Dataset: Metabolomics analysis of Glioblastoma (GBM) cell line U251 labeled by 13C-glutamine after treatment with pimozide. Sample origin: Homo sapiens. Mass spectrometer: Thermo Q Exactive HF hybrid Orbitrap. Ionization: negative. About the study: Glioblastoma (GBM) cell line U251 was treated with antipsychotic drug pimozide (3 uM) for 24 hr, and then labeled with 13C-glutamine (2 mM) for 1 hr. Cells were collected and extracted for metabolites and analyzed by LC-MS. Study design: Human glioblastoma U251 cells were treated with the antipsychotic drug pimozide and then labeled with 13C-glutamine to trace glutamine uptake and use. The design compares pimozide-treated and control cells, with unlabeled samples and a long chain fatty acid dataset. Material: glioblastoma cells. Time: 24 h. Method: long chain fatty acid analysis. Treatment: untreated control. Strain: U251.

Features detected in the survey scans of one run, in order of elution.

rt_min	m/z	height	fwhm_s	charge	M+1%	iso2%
14.46	309.171	8.2e4	4	-	-	-
14.46	211.098	7.8e4	5	-	-	-
14.46	367.158	7.0e4	3	-	-	-
14.46	301.130	6.3e4	3	-	-	-
14.47	463.365	3.2e5	3	1	28	-
14.47	215.093	2.1e5	5	-	-	-
14.47	313.239	1.4e5	4	-	-	-
14.47	273.134	1.1e5	5	-	-	-
14.47	259.119	1.1e5	5	-	-	-
14.47	351.268	2.0e5	3	-	-	-
14.47	239.093	6.7e4	5	-	-	-
14.47	433.316	6.7e4	3	-	-	-
14.47	372.161	6.2e4	2	-	-	-
14.47	253.145	7.0e4	5	-	-	-
14.47	213.077	6.6e4	4	-	-	-
14.47	383.281	6.5e4	3	-	-	-
14.48	339.291	8.6e4	4	-	-	-
14.48	707.396	1.7e5	2	1	43	39
14.49	429.175	1.3e5	3	1	33	-
14.49	397.237	2.4e5	3	1	29	-
14.49	734.414	1.5e5	2	1	43	-
14.49	411.252	1.6e5	3	-	-	-
14.49	323.260	7.9e4	4	-	-	-
14.49	789.356	6.5e4	2	1	59	-
14.50	789.551	7.0e4	60	-	-	-
14.50	580.340	6.3e4	3	-	-	-
14.50	375.254	6.1e4	3	-	-	-
14.50	409.333	1.8e5	6	1	33	-
14.52	403.307	1.0e5	3	1	28	-
14.52	761.524	6.1e4	29	-	-	-
14.52	722.462	1.6e5	6	1	44	-
14.52	378.302	8.4e4	3	-	-	-
14.52	634.410	8.2e4	7	-	-	-
14.52	495.309	6.5e4	3	-	-	-
14.52	428.326	4.1e5	3	-	-	-
14.52	431.336	2.1e5	3	-	-	-
14.52	736.479	9.2e4	6	-	-	-
14.53	432.339	1.4e5	3	-	-	-
14.53	430.332	2.6e5	3	-	-	-
14.53	440.284	1.9e5	7	-	-	-
